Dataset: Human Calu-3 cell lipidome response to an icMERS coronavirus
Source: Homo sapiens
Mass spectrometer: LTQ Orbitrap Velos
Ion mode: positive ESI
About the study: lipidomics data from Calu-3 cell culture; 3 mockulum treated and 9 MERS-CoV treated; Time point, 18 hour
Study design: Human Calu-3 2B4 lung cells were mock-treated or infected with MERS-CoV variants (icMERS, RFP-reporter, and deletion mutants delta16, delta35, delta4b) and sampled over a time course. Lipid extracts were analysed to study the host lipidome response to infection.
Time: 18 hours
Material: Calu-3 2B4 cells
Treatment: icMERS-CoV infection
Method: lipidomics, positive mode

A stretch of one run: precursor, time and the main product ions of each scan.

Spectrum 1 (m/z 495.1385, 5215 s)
mass,height
259.0645,100
383.1401,10
439.2025,40

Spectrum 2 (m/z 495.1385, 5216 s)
mass,height
258.9949,100
383.1822,4
407.3517,2
410.0413,5
413.1829,8
433.4271,3
434.2733,3
435.2775,11
436.4953,2
437.2222,4
439.2345,83
459.4241,3
476.4306,10
477.3915,20
478.4196,3

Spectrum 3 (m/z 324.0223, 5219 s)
mass,height
81.0681,5
163.0832,7
165.0417,6
167.1217,6
169.1607,7
177.1672,6
178.1974,5
179.0779,12
180.0786,12
181.0990,8
197.1382,6
209.2570,9
212.2073,5
223.1737,6
235.2283,14
239.1180,25
251.1856,6
261.1545,10
262.1045,7
263.2264,19
264.1448,62
265.0788,55
266.1853,15
267.2126,7
268.1230,14
277.2909,11
278.2270,8
279.2995,6
280.1972,8
281.2063,7
282.2769,13
287.3536,7
296.2364,7
305.3691,72
306.2829,100
307.3397,22

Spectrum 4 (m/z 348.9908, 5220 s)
mass,height
95.0846,22
104.9921,72
143.1140,19
159.9975,20
170.8335,19
184.9859,100
250.1546,16
266.9852,25
288.9808,71
331.2450,24

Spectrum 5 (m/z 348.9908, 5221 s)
mass,height
111.1412,5
123.0839,7
135.1133,3
137.1447,5
143.0609,4
153.1808,5
155.0099,3
167.1527,4
175.1154,3
181.1970,3
187.0500,7
191.2051,10
195.1339,8
209.1696,5
233.0898,4
243.3071,4
246.1266,3
247.3066,8
249.2051,5
264.1813,4
267.0440,29
275.2803,6
287.2595,5
289.1120,27
290.3009,6
291.2042,18
293.2212,4
303.2742,5
305.1258,9
307.2282,15
311.1927,3
313.3640,10
321.3817,5
331.2673,100
332.3065,17
340.1891,6

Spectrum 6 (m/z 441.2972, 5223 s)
mass,height
181.1967,6
184.9675,8
195.0691,6
197.0197,8
251.1412,9
253.1151,7
255.1818,6
259.1867,17
269.1441,8
279.1301,7
293.1794,10
295.1026,6
296.7921,6
301.1868,11
309.1677,21
311.2353,11
315.1435,39
341.3031,7
353.2603,21
356.0753,7
357.1030,14
359.0929,21
363.3157,12
367.1906,18
369.1942,7
381.2095,55
382.1670,6
383.1453,32
384.1794,9
385.1833,7
397.0667,7
399.2694,7
405.3315,14
423.3051,100
424.2593,11
432.4950,5

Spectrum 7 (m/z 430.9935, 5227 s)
mass,height
98.9838,100
104.9920,80
197.2117,3
208.9530,58
210.9500,25
233.9518,3
237.2582,3
264.1199,3
311.2938,72
312.2969,14
316.9245,5
320.9185,11
343.0185,5
361.0261,7
364.8717,4
372.1661,4
385.0680,3

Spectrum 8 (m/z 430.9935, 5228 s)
mass,height
104.9876,10
208.8876,12
223.1306,4
231.1821,4
237.0765,13
247.1759,5
259.0870,8
268.8602,4
311.2606,94
312.2818,34
318.8983,57
319.9511,7
320.8946,100
325.2662,8
329.0677,6
331.1502,4
342.2815,13
343.0565,17
345.2545,5
346.1152,15
347.2440,4
348.9713,46
357.3130,4
361.3246,7
370.2893,13
371.1881,28
372.2796,10
373.1827,22
385.3581,4
387.3179,12
389.2418,11
395.3254,5
397.1662,5
413.3486,66
414.2622,10
422.2970,5

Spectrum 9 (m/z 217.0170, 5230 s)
mass,height
59.0595,9
111.0500,9
115.0758,8
121.1048,2
129.0934,3
147.1304,3
155.1190,31
156.1463,3
157.1104,100
157.9445,3
159.0986,5
173.1204,30
174.1435,6
175.1301,7
176.0390,3
180.9240,6
185.1089,2
198.1189,4
199.1099,54
200.1929,5

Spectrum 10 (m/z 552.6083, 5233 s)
mass,height
239.2117,3
270.3298,7
296.3257,29
297.3560,8
313.2310,11
352.4072,10
371.2328,6
411.3080,3
439.4747,3
451.3948,4
465.4146,3
467.3019,15
468.2459,5
469.4174,3
470.3618,23
471.1686,7
479.4086,5
492.3687,12
493.2642,15
494.2578,10
495.2704,15
496.3392,52
497.4093,3
508.3582,4
509.4520,3
516.5141,6
517.5969,6
522.3589,3
534.6265,100
535.5653,98
536.3510,3
544.3884,3

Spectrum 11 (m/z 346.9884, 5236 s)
mass,height
104.9918,100
123.0796,21
184.9850,27
186.9946,18
255.8268,15
286.9786,48
302.9369,15
329.2193,22

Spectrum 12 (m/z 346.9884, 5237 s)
mass,height
107.1028,4
109.0936,9
121.0530,5
123.0450,7
151.1318,3
163.1639,5
177.0282,4
179.1353,13
186.9021,18
193.0866,5
219.0887,3
221.0002,3
232.9856,6
245.0741,4
251.1814,7
259.2906,12
262.0946,11
263.0710,4
264.9585,17
268.2707,3
272.9761,8
276.2208,4
285.2300,8
286.1506,15
287.1404,28
288.1421,5
289.1505,32
290.0944,3
291.2895,10
303.2638,6
305.0182,26
305.8961,5
311.2730,9
319.3301,17
329.0939,100
329.9429,10

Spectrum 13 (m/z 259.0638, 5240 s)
mass,height
121.0392,3
123.0817,3
133.0786,3
135.0864,3
136.9913,2
143.1460,2
149.0882,10
156.9077,43
163.1818,4
173.1744,3
177.0677,12
184.1712,3
185.1573,10
198.1175,5
199.1450,26
201.2039,3
202.9577,8
213.2339,11
215.1423,10
217.0375,100
218.2260,4
222.2553,2
223.2379,9
227.1868,3
230.2384,4
231.2595,8
240.1901,16
241.1249,83
242.1272,18
247.0030,2

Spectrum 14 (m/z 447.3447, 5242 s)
mass,height
83.0864,2
85.0158,27
99.0471,21
141.0724,89
148.9413,11
167.0366,3
289.1127,100
307.1799,41
387.1747,4
429.4211,7
431.2467,3

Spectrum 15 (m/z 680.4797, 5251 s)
mass,height
407.3823,5
480.3044,6
492.2734,5
508.4682,5
511.1196,5
517.2001,5
535.5109,5
545.4838,5
547.2035,6
550.3629,5
561.6138,6
563.8655,5
578.7141,5
591.9235,6
593.2582,6
595.4041,18
596.1148,14
597.4276,5
598.6199,11
599.3143,5
601.6418,7
603.5378,9
606.5046,10
608.4887,5
617.3295,6
620.5919,41
621.5566,10
622.4088,22
623.2255,13
624.5397,21
637.6464,7
638.6479,6
644.4937,10
645.5680,10
662.5932,100
663.5281,36

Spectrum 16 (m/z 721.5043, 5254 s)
mass,height
455.5248,8
465.3947,8
469.3906,10
485.3524,8
489.4326,9
493.4180,7
533.3989,9
537.2749,14
539.4041,9
547.3436,10
549.5515,7
563.2689,7
573.5093,8
575.5817,7
589.7516,11
597.5305,9
605.5724,8
609.6849,10
633.6251,9
634.7007,10
636.3311,37
637.3171,12
639.3067,32
647.4533,17
659.7121,10
661.4501,100
662.3992,27
663.3811,31
677.3909,11
678.5186,9
685.5076,13
702.7302,29
703.6540,83
704.5368,24
705.5427,9
712.7143,9

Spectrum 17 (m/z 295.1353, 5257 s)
mass,height
95.1058,3
97.0206,3
99.0382,3
109.1299,3
111.1108,3
123.0658,5
135.1696,3
137.0735,9
141.1429,3
151.1084,3
159.1390,3
175.1365,4
177.1328,4
179.0844,9
181.1311,3
203.0252,4
207.1562,10
213.0537,6
217.2358,3
219.2077,8
221.1912,10
223.0916,3
225.2238,3
233.1674,3
235.0091,33
236.0031,2
237.1153,34
239.2098,4
249.2452,6
251.0893,8
252.1253,2
253.1349,12
259.2769,9
267.3024,2
277.1551,100
278.2179,13

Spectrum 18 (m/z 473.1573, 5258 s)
mass,height
103.0746,7
104.9922,12
109.1008,6
116.9675,14
173.1155,4
178.7874,4
195.0359,100
237.0822,27
254.8816,4
296.9410,10
305.0929,15
317.8462,4
319.1103,8
361.1568,71
396.3659,4
410.2696,5
417.2186,83

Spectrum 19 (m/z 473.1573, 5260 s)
mass,height
181.1437,3
195.0878,10
237.0649,100
251.1334,2
288.9817,2
291.1462,3
309.0744,2
325.3158,2
333.2308,2
361.2738,3
385.3029,4
388.2996,5
389.1740,4
391.0392,10
397.3055,3
399.2292,4
411.4061,2
413.3219,16
414.2541,3
415.2044,12
416.4495,2
417.3044,81
427.4551,6
428.7424,4
430.2187,4
431.1825,4
432.2163,2
437.4364,6
445.4711,3
454.4052,9
455.3916,30
456.3108,14

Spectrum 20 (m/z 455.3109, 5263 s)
mass,height
179.1090,6
181.1125,7
209.1821,6
251.0833,8
253.2478,6
267.0789,16
269.1472,10
279.2918,6
309.2378,9
315.1853,42
323.2710,15
325.2303,15
329.2734,31
335.2790,7
341.3134,8
349.0684,10
351.2785,6
353.2895,8
359.1553,10
367.2431,25
370.1245,26
371.1661,38
373.0322,52
374.0912,8
377.3287,9
379.4058,6
381.2535,20
383.3393,7
395.2413,46
396.4624,14
397.3023,25
411.4219,12
413.3352,12
419.3534,11
437.3080,100
438.3076,31

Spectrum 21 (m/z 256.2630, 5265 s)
mass,height
100.0587,7
109.0707,3
121.1173,2
124.0075,5
132.9787,3
138.1632,5
153.0750,4
156.0369,3
164.0497,4
165.0787,3
167.1380,4
169.1059,4
174.0838,3
175.0567,15
178.1969,4
181.0634,10
185.2094,4
187.0388,3
193.1818,6
194.2258,4
195.0341,2
196.1819,36
197.0237,18
198.1990,8
199.0139,8
210.2158,9
212.1745,6
213.2506,5
214.2035,19
215.1554,12
220.2325,8
221.1831,6
224.2243,5
228.2087,3
238.2184,100
239.1806,69

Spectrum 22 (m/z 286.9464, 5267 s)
mass,height
104.9391,100
123.0099,4
155.1056,4
156.1679,3
160.9987,4
165.0445,2
169.0825,2
177.1161,10
198.1385,4
205.0374,11
213.1096,6
226.2560,4
227.1168,13
228.0079,8
228.9872,16
231.1093,5
241.2356,5
243.1405,4
244.0221,5
245.0451,14
245.9760,4
251.2894,6
258.2715,3
268.2614,9
269.2291,34
270.1497,4

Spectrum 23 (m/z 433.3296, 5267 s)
mass,height
95.0856,4
98.9838,100
104.9920,54
123.1167,5
149.0231,34
186.9950,46
208.9524,11
210.9502,12
224.7620,3
238.9995,17
369.0454,3
408.2259,3
417.8177,3

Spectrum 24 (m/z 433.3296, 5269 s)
mass,height
85.0310,27
99.1063,13
127.0217,39
141.0765,55
149.0055,21
208.9872,6
210.9392,10
239.1027,11
268.9916,100
270.0593,7
274.1712,7
275.1240,54
289.1257,57
293.1953,35
307.2398,21
318.9322,8
320.9252,68
321.7545,9
322.9665,51
333.2963,6
345.2848,10
348.1902,6
349.0476,16
351.1029,20
352.3805,7
373.2143,43
374.3002,10
375.2790,27
387.3184,10
388.8592,6
391.3251,10
397.3755,10
404.9691,9
414.4377,7
415.3423,89
416.3783,52

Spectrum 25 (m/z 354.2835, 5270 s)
mass,height
102.9932,100
175.0366,56
268.9885,5
272.1393,3
294.3395,5
295.2726,3
296.2457,5
297.1455,3
335.4012,3
336.3565,22
337.3063,33

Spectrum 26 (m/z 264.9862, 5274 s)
mass,height
95.0851,2
221.9923,7
222.9764,100
223.9779,21
247.2417,7
247.9717,3
264.9866,79

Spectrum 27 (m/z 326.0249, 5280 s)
mass,height
222.9935,3
223.9781,7
224.9787,32
265.0042,3
266.0057,41
266.9891,100

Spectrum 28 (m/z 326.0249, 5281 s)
mass,height
87.8943,4
137.0926,3
154.0853,3
165.0527,2
170.0916,3
179.1682,3
181.0665,3
182.1313,4
193.0871,4
211.1733,3
213.1363,5
223.1165,3
237.1541,5
238.1758,2
241.1427,6
244.1213,4
247.2299,3
251.1787,11
252.1231,3
253.1468,2
261.2159,2
263.2745,3
264.2580,3
265.0773,15
265.9890,100
267.0899,37
268.2115,11
280.2175,3
281.1991,2
282.0835,4
284.1477,4
290.2345,5
291.1865,4
307.2207,37
308.1908,51
309.2289,20

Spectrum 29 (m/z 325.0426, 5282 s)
mass,height
86.0808,3
123.0164,5
137.0035,4
150.9714,3
177.0611,4
179.0616,3
181.0397,13
193.0738,11
205.1956,3
207.2084,4
209.0237,8
211.0851,7
221.0741,4
223.1595,3
225.0977,3
233.0762,4
237.1156,12
241.1817,3
242.9971,17
247.1409,5
251.1619,8
263.0993,6
264.0319,12
265.0323,100
265.9883,23
267.0865,19
268.1516,4
279.2256,8
281.2015,5
282.2797,3
283.1931,19
289.1891,20
302.7541,3
306.2235,22
307.1686,94
308.2215,9

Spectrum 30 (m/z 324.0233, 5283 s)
mass,height
179.0273,2
222.9764,18
238.9992,7
264.0029,45
264.9867,100

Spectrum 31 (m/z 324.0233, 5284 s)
mass,height
107.9700,5
155.0528,4
162.1498,5
165.1672,6
169.0960,4
179.0493,19
180.0310,9
181.0665,9
209.0381,15
212.0754,6
223.1550,5
235.2141,21
238.9657,28
249.2387,9
250.1995,6
261.2967,7
262.1833,4
263.2544,23
264.1669,84
265.0070,55
266.0921,13
267.1090,11
268.1813,4
277.2282,12
278.2180,6
280.3047,7
281.2005,10
282.1605,12
287.3198,8
288.2440,12
289.2246,5
295.3498,6
296.3494,5
305.2393,76
306.1848,100
307.1795,32

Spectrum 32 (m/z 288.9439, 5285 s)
mass,height
104.9920,100
106.0859,61
116.9081,3
133.1016,2
172.9712,11
174.9141,13
227.2005,34
228.2026,5
243.1729,3
271.1657,3
271.2395,2

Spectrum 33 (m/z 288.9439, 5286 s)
mass,height
104.9911,83
106.0589,100
107.0275,10
107.9141,3
121.0763,3
123.1052,3
151.1007,4
165.1354,3
166.1073,4
176.1783,5
177.0769,4
191.2190,7
193.0990,4
201.1783,5
205.0590,4
207.1974,7
215.0715,3
217.2583,3
223.1925,3
227.1271,46
228.1555,12
229.1065,31
230.1825,9
231.0584,27
243.1771,8
244.1083,7
245.0738,10
246.1519,4
247.0362,28
253.1693,8
254.2416,3
261.1732,4
270.2545,23
271.2598,56
272.3178,7
273.3116,3

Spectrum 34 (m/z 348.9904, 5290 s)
mass,height
109.0206,5
137.1717,4
150.1207,3
151.0352,7
159.1167,3
167.1117,3
179.0052,5
179.9972,2
186.9522,8
194.9536,3
204.9683,3
207.8161,4
219.0717,3
222.1156,3
235.2120,4
237.0812,2
251.1633,3
261.2303,11
266.9431,19
271.3244,3
275.0160,5
289.0377,32
290.0436,3
291.1180,13
292.0844,2
293.2318,6
303.3458,6
305.2925,5
306.8922,8
308.0816,4
313.1918,6
314.0612,3
321.2747,11
330.2667,13
331.2484,100
332.2374,5

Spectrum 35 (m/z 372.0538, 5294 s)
mass,height
104.9919,7
120.9819,12
138.9927,23
148.9880,7
162.0079,4
187.8752,3
212.9061,4
228.9011,100
257.9404,3
274.9679,8
283.2624,8
298.9804,2
315.0104,25

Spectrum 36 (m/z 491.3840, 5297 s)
mass,height
179.0251,4
239.1407,4
270.2495,8
309.1924,3
319.3469,3
320.3241,3
327.1454,6
329.3204,4
341.4008,4
345.3033,3
366.2328,5
375.2599,7
385.1312,5
391.0863,3
403.4342,12
405.4948,5
406.2615,11
407.2985,5
409.0813,47
410.0431,8
417.3474,6
419.4399,3
425.4856,3
429.4821,8
431.3508,38
432.4202,8
433.3419,19
439.2410,3
447.4367,8
449.3445,5
455.3467,9
463.5128,6
473.4655,100
474.4456,40
482.2780,10
483.2471,7

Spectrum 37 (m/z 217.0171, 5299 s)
mass,height
59.0377,9
72.0363,2
111.1303,4
130.1093,2
133.0106,4
146.1321,3
154.9939,38
156.1255,4
157.0142,100
157.9908,9
159.1195,7
161.1278,7
172.9938,48
175.0521,12
176.1911,2
181.0652,7
189.0834,3
198.1883,6
199.0401,65
200.0783,3

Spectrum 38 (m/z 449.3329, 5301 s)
mass,height
107.9374,41
108.8445,44
127.1701,42
149.0230,100
150.0266,83
179.0257,90
220.7916,51
266.9864,86
271.0132,47
351.6842,48
361.3461,50
431.3958,92

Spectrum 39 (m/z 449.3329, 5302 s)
mass,height
85.1004,12
141.0308,22
142.1257,17
143.0695,5
149.0092,4
150.0325,4
277.2316,4
279.1583,5
284.9723,4
289.0491,6
290.1706,15
291.1672,21
307.1578,4
308.1805,6
309.1695,10
333.1953,5
361.3379,9
364.1252,9
365.1392,4
367.1264,17
375.2987,4
377.2933,6
387.3134,6
389.1863,47
390.1461,6
391.2479,23
392.3842,5
393.2392,5
403.3651,4
405.2154,8
407.2795,6
413.3829,6
430.5064,6
431.3889,100
432.2447,14
433.1804,9

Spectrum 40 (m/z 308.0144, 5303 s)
mass,height
100.0857,3
102.8680,3
124.9323,3
135.8977,3
178.0272,5
179.0362,3
191.2279,3
202.1583,7
224.9787,57
248.1588,3
266.9891,100
280.8182,3
290.1745,30
290.2108,6
